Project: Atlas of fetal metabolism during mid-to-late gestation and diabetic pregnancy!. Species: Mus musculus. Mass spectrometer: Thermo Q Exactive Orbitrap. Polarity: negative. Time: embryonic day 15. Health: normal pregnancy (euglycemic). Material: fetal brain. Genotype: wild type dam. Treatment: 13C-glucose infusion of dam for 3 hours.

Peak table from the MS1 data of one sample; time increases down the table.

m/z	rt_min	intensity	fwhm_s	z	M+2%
220.1456	4.34	2.0e4	278	-	-
386.1804	4.34	2.0e4	45	-	-
374.1551	4.40	1.2e5	19	1	-
298.0223	4.40	1.1e5	25	-	-
226.0820	4.40	1.1e5	32	-	-
130.1005	4.40	1.1e5	16	-	-
89.0367	4.40	7.8e4	41	-	-
183.0267	4.40	7.5e4	54	-	-
79.9554	4.40	7.4e4	60	-	-
398.0861	4.40	6.4e4	16	-	-
174.0756	4.40	5.5e4	45	-	-
130.0897	4.40	5.4e4	38	-	-
217.0509	4.40	5.3e4	22	-	-
451.1451	4.40	4.5e4	13	-	-
325.9661	4.40	4.4e4	16	-	-
461.1503	4.40	3.8e4	16	-	-
291.0880	4.40	3.8e4	16	-	-
304.0512	4.40	3.7e4	22	-	-
130.0924	4.40	3.4e4	35	-	-
182.9794	4.40	3.2e4	63	-	-
343.0618	4.40	3.0e4	32	-	-
253.1181	4.40	2.6e4	22	-	-
310.1284	4.40	2.5e4	51	-	-
159.0283	4.40	1.9e4	26	-	-
256.0927	4.40	1.7e4	38	-	-
151.0383	4.40	1.5e4	13	-	-
92.0444	4.45	2.4e5	35	1	-
372.1032	4.45	2.3e5	19	1	15
207.0760	4.45	1.7e5	29	1	-
169.0160	4.45	1.1e5	26	-	-
130.1246	4.45	1.1e5	44	-	-
182.9539	4.45	8.2e4	19	-	-
196.0713	4.45	5.6e4	32	-	-
324.1647	4.45	4.3e4	19	-	-
158.0806	4.45	3.6e4	70	-	-
205.0895	4.45	3.2e4	32	-	-
226.1072	4.45	3.0e4	129	-	-
231.0973	4.45	2.9e4	23	-	-
305.1354	4.45	2.7e4	29	-	-
201.1117	4.45	2.5e4	38	-	-
387.0753	4.45	2.4e4	13	-	-
166.0601	4.45	2.4e4	32	-	-
153.0002	4.45	2.3e4	26	-	-
110.0231	4.45	2.3e4	154	-	-
144.0439	4.45	2.2e4	23	-	-
226.0738	4.45	1.8e4	19	-	-
322.1128	4.50	1.8e5	32	-	-
270.1007	4.50	8.9e4	32	-	-
131.0437	4.50	7.1e4	35	-	-
301.9991	4.50	6.3e4	32	-	-
151.9805	4.50	5.2e4	23	-	-
130.0750	4.50	3.7e4	23	-	-
173.9826	4.50	2.9e4	19	-	-
182.9451	4.50	2.9e4	32	-	-
210.0791	4.50	2.6e4	132	-	-
152.0225	4.50	2.2e4	29	-	-
166.0645	4.50	2.2e4	122	-	-
164.9535	4.50	2.0e4	135	-	-
197.0205	4.50	1.9e4	19	-	-
159.0759	4.50	1.9e4	35	-	-
152.0700	4.50	1.9e4	47	-	-
89.0443	4.56	1.9e5	16	-	-
130.0693	4.56	1.5e5	26	-	-
308.0721	4.56	1.2e5	19	-	-
130.0461	4.56	9.7e4	35	-	-
280.0773	4.56	9.1e4	16	1	-
411.1251	4.56	7.2e4	32	-	-
283.0875	4.56	4.4e4	13	-	-
130.1058	4.56	3.0e4	32	-	-
267.0821	4.56	3.0e4	13	-	-
152.0075	4.56	2.6e4	26	-	-
132.0470	4.56	2.6e4	25	-	-
447.2074	4.56	2.1e4	29	-	-
142.0856	4.56	2.1e4	45	-	-
158.1170	4.61	2.3e5	32	1	29
236.0035	4.61	1.4e5	35	-	-
146.9643	4.61	1.0e5	13	-	-
235.9522	4.61	9.3e4	19	-	-
130.0908	4.61	8.5e4	38	-	-
176.0549	4.61	7.7e4	32	-	-
264.0727	4.61	3.5e4	26	-	-
273.0751	4.61	3.2e4	25	-	-
182.0479	4.61	2.7e4	22	-	-
300.1186	4.61	2.5e4	19	-	-
286.0896	4.61	2.3e4	29	-	-
253.0301	4.61	2.3e4	19	-	-
339.1213	4.61	2.0e4	22	-	-
243.0861	4.61	1.8e4	113	-	-
260.1281	4.61	1.8e4	35	-	-
152.0088	4.61	1.7e4	23	-	-
264.1078	4.66	2.2e5	32	1	28
348.0895	4.66	7.5e4	35	-	-
220.1177	4.66	4.9e4	32	-	-
131.0827	4.66	4.4e4	42	-	-
150.0156	4.66	3.1e4	22	-	-
444.1967	4.66	3.1e4	19	-	-
350.0964	4.66	2.8e4	32	-	-
102.0625	4.66	2.6e4	132	-	-
128.0503	4.66	2.4e4	22	-	-
323.1163	4.66	2.3e4	26	-	-
160.9478	4.66	2.3e4	101	-	-
215.0911	4.66	2.2e4	57	-	-
179.0651	4.66	2.1e4	25	-	-
246.1083	4.66	1.8e4	16	-	-
128.0288	4.66	1.6e4	19	-	-
308.0799	4.66	1.5e4	13	-	-
156.0115	4.72	2.4e5	26	-	-
130.1018	4.72	1.4e5	38	-	-
157.0149	4.72	1.4e5	26	-	-
130.0808	4.72	8.8e4	26	-	-
280.0848	4.72	7.7e4	35	-	-
130.1261	4.72	7.0e4	41	-	-
118.0493	4.72	6.1e4	51	-	-
158.0182	4.72	5.4e4	26	-	-
189.0866	4.72	5.4e4	29	-	-
250.0670	4.72	5.1e4	19	-	-
184.0965	4.72	3.9e4	32	-	-
386.1188	4.72	3.6e4	32	-	-
130.0129	4.72	2.5e4	26	-	-
215.0548	4.72	2.0e4	32	-	-
131.0697	4.72	1.4e4	72	-	-
253.0488	4.77	1.3e5	29	-	-
130.1027	4.77	1.3e5	26	-	-
342.1213	4.77	9.7e4	16	-	-
182.9546	4.77	9.4e4	42	-	-
127.0496	4.77	5.5e4	22	-	-
130.0961	4.77	4.4e4	29	-	-
209.0401	4.77	3.5e4	19	-	-
113.0251	4.77	3.4e4	64	-	-
317.0992	4.77	3.3e4	28	-	-
284.0811	4.77	3.2e4	13	-	-
185.0915	4.77	3.1e4	38	-	-
418.1814	4.77	2.9e4	54	-	-
142.9944	4.77	2.7e4	38	-	-
242.1021	4.77	2.6e4	167	-	-
215.1024	4.77	2.4e4	32	-	-
233.0201	4.77	2.2e4	16	-	-
153.0290	4.77	2.1e4	19	-	-
388.1346	4.77	1.7e4	16	-	-
195.0430	4.82	2.4e5	25	1	8
390.1138	4.82	9.2e4	19	1	91
130.0704	4.82	8.6e4	19	-	-
144.9738	4.82	8.2e4	54	-	-
244.0304	4.82	7.8e4	19	-	-
188.0348	4.82	6.9e4	22	-	-
145.9985	4.82	6.3e4	19	-	-
198.0532	4.82	6.2e4	22	-	-
100.0388	4.82	4.9e4	25	-	-
147.9941	4.82	4.6e4	19	-	-
148.0362	4.82	4.2e4	19	-	-
283.1321	4.82	4.0e4	22	-	-
319.0755	4.82	3.9e4	16	-	-
232.0249	4.82	3.0e4	16	-	-
337.0867	4.82	2.7e4	22	-	-
231.0220	4.82	2.6e4	13	-	-
95.0235	4.82	2.4e4	22	-	-
322.0586	4.82	1.9e4	16	-	-
381.1865	4.82	1.8e4	13	-	-
272.0176	4.82	1.8e4	13	-	-
150.0379	4.88	2.2e5	22	-	-
74.0232	4.88	1.6e5	22	-	-
322.0074	4.88	1.5e5	19	-	-
182.9905	4.88	1.1e5	38	-	-
98.0231	4.88	9.9e4	35	-	-
183.0290	4.88	7.8e4	35	-	-
293.0979	4.88	7.0e4	19	-	-
148.0623	4.88	6.2e4	10	-	-
104.0337	4.88	6.0e4	22	-	-
139.0132	4.88	5.2e4	28	-	-
148.0904	4.88	4.5e4	16	-	-
168.0263	4.88	4.5e4	19	-	-
182.0112	4.88	3.9e4	25	-	-
320.0607	4.88	3.9e4	22	-	-
265.1217	4.88	3.5e4	13	-	-
147.0414	4.88	3.0e4	22	-	-
390.1321	4.88	2.9e4	35	-	-
84.0438	4.88	2.4e4	13	-	-
266.0619	4.88	2.4e4	19	-	-
82.0282	4.88	2.3e4	32	-	-
296.0721	4.88	2.3e4	16	-	-
211.1075	4.88	1.9e4	32	-	-
70.0283	4.88	1.8e4	13	-	-
220.0270	4.88	1.7e4	16	-	-
240.1422	4.88	1.6e4	19	-	-
192.0319	4.93	1.4e5	53	-	-
320.0096	4.93	7.9e4	22	-	-
406.1966	4.93	5.3e4	13	-	-
210.0427	4.93	4.3e4	29	-	-
134.0807	4.93	2.5e4	28	-	-
357.1322	4.93	2.3e4	16	-	-
146.0560	4.93	2.3e4	19	-	-
145.0602	4.93	2.2e4	41	-	-
137.0227	4.93	1.7e4	25	-	-
219.0972	4.93	1.6e4	16	-	-
325.1126	4.93	1.6e4	22	-	-
114.9347	4.93	1.3e4	16	-	-
203.0659	4.98	2.5e5	25	1	11
320.1601	4.98	1.5e5	19	-	-
126.9034	4.98	6.4e4	22	-	-
176.0007	4.98	5.1e4	19	-	-
